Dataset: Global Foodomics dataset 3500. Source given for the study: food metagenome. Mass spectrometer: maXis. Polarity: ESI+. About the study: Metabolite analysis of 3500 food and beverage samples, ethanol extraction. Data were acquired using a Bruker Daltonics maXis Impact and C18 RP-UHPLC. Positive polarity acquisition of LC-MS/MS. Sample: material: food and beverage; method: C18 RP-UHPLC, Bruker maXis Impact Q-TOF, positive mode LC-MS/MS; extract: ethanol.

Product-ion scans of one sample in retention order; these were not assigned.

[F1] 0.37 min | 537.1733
136.0615 49.2 | 137.0453 100.0 | 138.0481 6.5 | 268.1042 40.1 | 269.1024 5.7

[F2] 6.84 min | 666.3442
91.0536 4.1 | 184.0734 100.0 | 185.0771 4.3 | 354.2715 6.8 | 385.2770 53.3 | 386.2753 12.1 | 507.3089 12.8 | 525.3200 22.8 | 526.3265 8.8 | 622.0282 51.9 | 623.0310 7.9

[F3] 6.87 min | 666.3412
133.0991 5.7 | 184.0736 100.0 | 185.0792 7.4 | 313.2731 4.8 | 385.2766 24.9 | 386.2731 5.7 | 507.3141 10.1 | 525.3211 39.8 | 526.3147 6.9 | 540.0123 6.5 | 622.0305 58.1 | 623.0312 6.6

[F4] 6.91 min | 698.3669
145.0986 4.1 | 184.0734 67.2 | 185.0755 4.8 | 354.2823 4.2 | 385.2721 4.5 | 507.3095 100.0 | 508.3124 40.4 | 509.3214 9.7 | 642.2927 4.2

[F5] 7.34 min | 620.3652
184.0730 100.0 | 185.0772 4.2 | 331.9517 4.5 | 351.9592 4.3 | 393.9712 12.5 | 413.9750 4.8 | 415.9702 6.0 | 455.9888 6.6 | 457.9826 4.0 | 475.9928 7.9 | 477.9902 21.8 | 540.0051 47.1 | 541.0048 4.6 | 558.0147 16.5

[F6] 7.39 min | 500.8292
124.9992 11.8 | 184.0723 100.0 | 185.0773 5.5 | 202.0639 5.4 | 244.0740 22.4

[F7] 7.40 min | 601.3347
98.9836 4.5 | 155.0086 8.5 | 184.0730 46.3 | 341.3045 100.0 | 342.3100 26.3 | 462.3352 4.2

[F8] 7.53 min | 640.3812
123.0432 5.4 | 184.0725 88.2 | 185.0753 9.0 | 197.0811 15.5 | 267.2679 9.7 | 310.3060 4.5 | 341.3014 11.2 | 342.3101 4.8 | 449.3244 18.6 | 450.3344 4.7 | 463.3407 100.0 | 464.3432 28.1 | 465.3499 5.8 | 583.3075 5.4 | 638.4145 9.7

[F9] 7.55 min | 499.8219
124.9979 5.8 | 184.0732 100.0 | 185.0751 4.9 | 193.1577 22.7 | 202.0643 6.3 | 244.0740 22.9 | 461.2628 7.7

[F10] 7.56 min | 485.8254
86.0946 5.6 | 104.1076 6.2 | 124.9963 9.8 | 127.0325 6.1 | 128.0415 4.4 | 155.0096 4.2 | 184.0726 68.5 | 185.0771 7.4 | 193.1589 9.4 | 202.0658 5.4 | 216.0818 10.9 | 310.3073 4.7 | 311.3117 10.4 | 341.3032 32.7 | 342.3082 100.0 | 343.3048 10.5

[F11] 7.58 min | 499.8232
86.0971 6.2 | 124.9999 16.0 | 184.0726 100.0 | 185.0781 5.4 | 193.1580 23.7 | 202.0623 7.9 | 244.0738 17.4 | 461.2645 22.4

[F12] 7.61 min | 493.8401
124.9995 5.4 | 127.0311 4.8 | 184.0718 100.0 | 185.0794 5.5 | 185.0958 8.1 | 186.1038 12.8 | 193.1589 12.1

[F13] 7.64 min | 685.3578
159.0647 6.6 | 184.0733 87.6 | 185.0779 4.3 | 425.3268 100.0 | 426.3286 28.3 | 499.3347 8.4 | 501.3598 4.0 | 623.3326 10.6 | 624.3380 6.0 | 625.3512 7.1 | 682.4063 5.0 | 683.4216 5.3

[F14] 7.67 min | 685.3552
85.0250 5.4 | 184.0727 100.0 | 185.0759 7.4 | 207.9970 4.3 | 341.3058 5.4 | 425.3265 61.7 | 426.3336 15.8 | 499.3352 8.5 | 500.3368 4.5 | 501.3569 5.6 | 503.3302 5.5 | 505.3876 5.4 | 623.3279 15.5 | 625.3489 11.8 | 629.3365 5.6 | 682.4052 4.8 | 683.4322 8.6

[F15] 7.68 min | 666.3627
81.0315 4.8 | 155.0138 6.1 | 184.0728 100.0 | 185.0765 17.2 | 197.0808 4.0 | 210.0759 5.5 | 341.3045 47.8 | 342.3084 16.9 | 463.3414 34.2 | 464.3453 9.6 | 475.3394 4.8 | 481.3530 15.3 | 482.3565 5.9 | 609.3198 4.2 | 622.0272 26.3 | 623.0451 4.3 | 664.4377 5.3

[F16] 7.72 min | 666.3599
184.0727 100.0 | 185.0770 9.6 | 341.3065 16.0 | 342.3073 4.3 | 463.3491 7.8 | 464.3496 4.3 | 481.3520 7.5 | 485.3219 11.7 | 609.3136 11.0 | 622.0273 25.3 | 623.0386 4.6 | 663.4466 5.3 | 664.4118 8.1

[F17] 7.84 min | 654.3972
81.0328 5.3 | 123.0424 5.2 | 184.0731 15.1 | 463.3426 100.0 | 464.3446 32.3 | 465.3474 4.7

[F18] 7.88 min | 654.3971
184.0733 19.7 | 197.0801 5.1 | 341.3084 4.2 | 463.3421 100.0 | 464.3458 37.2 | 465.3485 6.3

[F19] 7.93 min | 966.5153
184.0724 100.0 | 185.0760 5.1 | 580.3631 6.3 | 632.3936 16.8 | 633.3983 4.9 | 646.4074 4.1 | 966.5225 10.0

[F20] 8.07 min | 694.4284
135.0767 4.2 | 184.0732 20.4 | 341.3063 4.1 | 503.3725 100.0 | 504.3747 41.8 | 505.3827 8.0

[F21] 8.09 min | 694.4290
81.0318 4.8 | 135.0804 5.3 | 163.0759 10.7 | 184.0727 29.9 | 341.3039 7.0 | 503.3735 100.0 | 504.3752 35.5 | 505.3748 8.5

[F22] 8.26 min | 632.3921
109.0663 5.1 | 133.0662 5.3 | 151.0747 6.8 | 169.0844 9.9 | 184.0711 43.6 | 225.1109 29.0 | 226.1167 5.0 | 267.2725 4.4 | 310.3118 5.4 | 341.3055 12.1 | 342.3082 6.4 | 491.3728 100.0 | 492.3789 27.1 | 493.3521 10.3 | 493.3834 8.2

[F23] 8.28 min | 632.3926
109.0657 13.7 | 135.0821 4.6 | 151.0739 15.1 | 169.0845 9.1 | 184.0731 69.7 | 185.0766 8.4 | 225.1125 22.1 | 264.2672 4.5 | 310.3106 4.2 | 323.0870 4.4 | 341.3079 18.6 | 475.3806 4.7 | 491.3723 100.0 | 492.3824 19.3 | 493.3735 8.0

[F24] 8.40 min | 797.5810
184.0730 100.0 | 185.0752 5.2 | 614.5099 32.6 | 615.5134 12.4 | 738.5049 5.5 | 797.5806 17.3

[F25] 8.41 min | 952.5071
109.0656 5.2 | 184.0725 100.0 | 185.0740 5.3 | 282.2751 15.5 | 341.3042 19.0 | 342.3045 5.9 | 383.3201 6.5 | 395.3102 4.9 | 425.3292 11.5 | 465.3604 7.7 | 466.3603 4.8 | 477.3576 24.7 | 478.3622 7.8 | 491.3737 10.3 | 520.3707 4.9 | 549.3752 4.5 | 564.3690 4.3 | 575.5045 9.8 | 576.5132 4.1 | 588.3571 4.0 | 632.3972 4.6 | 694.4024 4.4 | 767.4766 4.3 | 950.5363 6.6 | 952.5110 11.6

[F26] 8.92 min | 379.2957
86.0959 4.3 | 94.0642 5.5 | 108.0780 4.8 | 124.9976 11.1 | 184.0726 100.0 | 185.0735 10.5 | 290.2473 4.9

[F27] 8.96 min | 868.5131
131.0845 4.2 | 145.1008 4.3 | 184.0729 100.0 | 185.0762 5.4 | 385.2740 6.2 | 669.4517 5.3 | 693.4885 25.6 | 694.4898 17.6 | 695.4951 4.2 | 709.4813 6.5 | 792.4631 5.2

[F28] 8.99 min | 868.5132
184.0728 100.0 | 185.0756 5.5 | 385.2747 4.8 | 693.4871 20.1 | 694.4899 12.1 | 709.4817 4.6

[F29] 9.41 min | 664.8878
126.0539 4.2 | 138.0532 10.3 | 144.0643 9.1 | 184.0734 100.0 | 185.0742 7.9 | 186.0759 15.1 | 204.0859 15.0 | 264.2657 27.9 | 265.2714 8.8 | 274.0951 6.6 | 282.2787 5.4 | 492.4792 7.0

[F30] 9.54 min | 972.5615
184.0735 4.1 | 188.0932 10.6 | 220.0363 8.3 | 304.0788 5.8 | 385.2740 14.6 | 669.4878 100.0 | 670.4918 48.8 | 671.4935 12.2 | 888.5162 8.3 | 936.5391 4.4 | 972.5565 5.4

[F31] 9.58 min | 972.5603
184.0720 9.9 | 188.0926 10.2 | 206.1035 4.0 | 220.0356 8.8 | 268.0559 4.6 | 385.2743 13.9 | 386.2758 5.5 | 669.4868 100.0 | 670.4919 45.4 | 671.4959 13.0 | 888.5217 8.3 | 889.5158 6.1 | 954.5507 4.8 | 972.5620 7.1

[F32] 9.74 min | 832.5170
120.9660 7.8 | 146.9811 8.9 | 164.0075 21.1 | 184.0725 100.0 | 185.0755 9.9 | 627.4793 4.3 | 649.4595 20.0 | 650.4637 9.4 | 669.4905 7.3 | 691.4697 40.1 | 692.4729 21.1 | 693.4750 5.0 | 773.4524 28.2 | 774.4554 17.0 | 775.4564 4.0 | 789.4462 17.7 | 790.4487 10.2

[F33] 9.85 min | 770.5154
121.1025 4.3 | 147.1164 4.3 | 184.0725 100.0 | 185.0768 5.2 | 283.9973 4.8 | 629.4935 33.8 | 630.4959 13.0 | 631.4989 5.8

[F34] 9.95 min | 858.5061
164.0076 4.6 | 184.0730 100.0 | 185.0761 25.6 | 186.0773 12.7 | 717.4863 9.6 | 718.4886 5.2 | 854.5612 8.1 | 855.5653 6.1 | 858.5058 8.0

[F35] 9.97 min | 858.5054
164.0079 6.0 | 184.0730 100.0 | 185.0761 25.3 | 186.0779 11.5 | 717.4855 11.0 | 718.4907 5.9 | 815.4626 4.7 | 854.5623 6.4 | 855.5642 5.4 | 858.5056 8.6

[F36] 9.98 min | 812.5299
184.0730 100.0 | 185.0766 6.1 | 671.5044 77.0 | 672.5068 39.2 | 673.5092 10.4

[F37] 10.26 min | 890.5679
184.0728 100.0 | 185.0763 4.7 | 196.0730 68.3 | 197.0759 4.8 | 717.4870 4.8 | 878.5715 4.5 | 890.5679 8.8

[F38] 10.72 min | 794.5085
86.0986 4.9 | 120.9643 6.8 | 124.9990 4.0 | 131.0842 4.4 | 146.9800 6.7 | 147.1184 4.3 | 164.0076 24.4 | 184.0734 100.0 | 185.0741 7.9 | 487.2190 6.3 | 617.4576 13.0 | 650.5201 14.2 | 653.4890 14.6 | 654.4902 7.8 | 655.4850 4.3 | 657.4933 14.6 | 671.4988 4.5 | 741.4445 11.0 | 751.4695 34.3 | 752.4701 19.3 | 753.4709 4.4 | 791.5632 5.0 | 794.5043 34.6

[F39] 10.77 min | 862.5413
120.9648 7.3 | 164.0079 20.2 | 184.0730 100.0 | 185.0753 10.2 | 196.0727 5.9 | 385.2748 7.5 | 699.5359 10.5 | 700.5474 5.1 | 721.5175 36.5 | 722.5204 16.2 | 723.5284 6.8 | 819.4963 18.4 | 820.5021 9.3 | 862.5377 35.5

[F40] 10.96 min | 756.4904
120.9653 5.1 | 164.0082 10.3 | 184.0729 100.0 | 265.2498 5.6 | 487.2166 5.0 | 615.4753 8.5 | 713.4485 20.9 | 714.4539 14.1 | 756.4939 19.4

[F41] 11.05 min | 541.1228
147.0657 0.7 | 149.0478 1.5 | 151.0470 0.8 | 167.0552 1.9 | 184.0737 0.9 | 239.0963 1.4 | 283.0457 0.8 | 299.0623 3.8 | 300.0606 2.6 | 301.0585 4.9 | 302.0602 1.2 | 346.9749 1.1 | 347.9884 0.7 | 417.0371 1.4 | 418.0308 1.0 | 505.1123 0.9 | 541.1213 100.0

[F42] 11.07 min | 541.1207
149.0458 1.4 | 150.0433 0.7 | 167.0523 2.6 | 169.0518 1.5 | 227.0386 1.0 | 241.0931 0.9 | 283.0547 0.8 | 299.0602 4.0 | 300.0603 5.0 | 301.0587 5.9 | 302.0581 1.1 | 303.0584 0.8 | 345.9791 0.7 | 346.9765 2.2 | 347.9714 0.8 | 361.0214 1.0 | 362.0294 0.8 | 417.0338 2.1 | 418.0272 0.6 | 541.1207 100.0

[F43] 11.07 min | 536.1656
91.0559 4.0 | 147.0633 5.0 | 149.0435 25.4 | 150.0437 4.3 | 167.0552 40.4 | 168.0574 6.6 | 223.0622 9.2 | 225.0424 11.6 | 239.0935 11.6 | 240.0960 6.8 | 281.0514 19.0 | 282.0526 6.1 | 299.0614 100.0 | 300.0623 34.9 | 301.0604 12.2 | 344.9753 22.3 | 345.9729 8.4 | 359.0276 19.3 | 360.0260 5.6 | 415.0362 25.4 | 416.0400 12.5 | 417.0349 8.6 | 503.1152 4.9

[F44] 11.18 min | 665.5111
663.4956 10.2 | 665.5119 100.0

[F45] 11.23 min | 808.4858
164.0075 6.0 | 167.9800 6.8 | 184.0725 88.2 | 185.0768 10.3 | 373.2114 7.6 | 487.2193 5.1 | 552.2465 4.2 | 649.5185 4.6 | 665.5135 3.8 | 671.5054 10.9 | 751.4714 4.5 | 769.4758 6.1 | 805.5468 7.7 | 806.5678 4.9 | 808.4871 100.0

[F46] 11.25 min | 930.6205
184.0683 8.3 | 475.2946 6.1 | 766.4614 4.6 | 808.4954 6.8 | 930.6168 100.0

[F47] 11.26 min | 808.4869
120.9646 3.4 | 164.0079 9.4 | 167.9814 4.5 | 184.0738 85.1 | 185.0767 10.0 | 185.9893 3.8 | 373.2113 6.7 | 480.2467 4.4 | 487.2211 5.3 | 552.2444 5.3 | 627.4791 3.8 | 649.5165 7.8 | 671.5042 15.3 | 672.5081 5.5 | 751.4702 5.7 | 769.4813 9.9 | 805.5612 6.8 | 806.5593 4.0 | 808.4875 100.0

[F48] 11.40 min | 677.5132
184.0733 1.1 | 674.5307 1.1 | 675.4915 1.5 | 675.5394 2.2 | 677.5114 100.0

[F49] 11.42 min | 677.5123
184.0685 1.4 | 675.4730 1.5 | 675.5319 1.9 | 677.5125 100.0

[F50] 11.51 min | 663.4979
663.4979 100.0

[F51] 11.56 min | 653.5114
653.3860 1.4 | 653.5111 100.0 | 653.6543 1.2
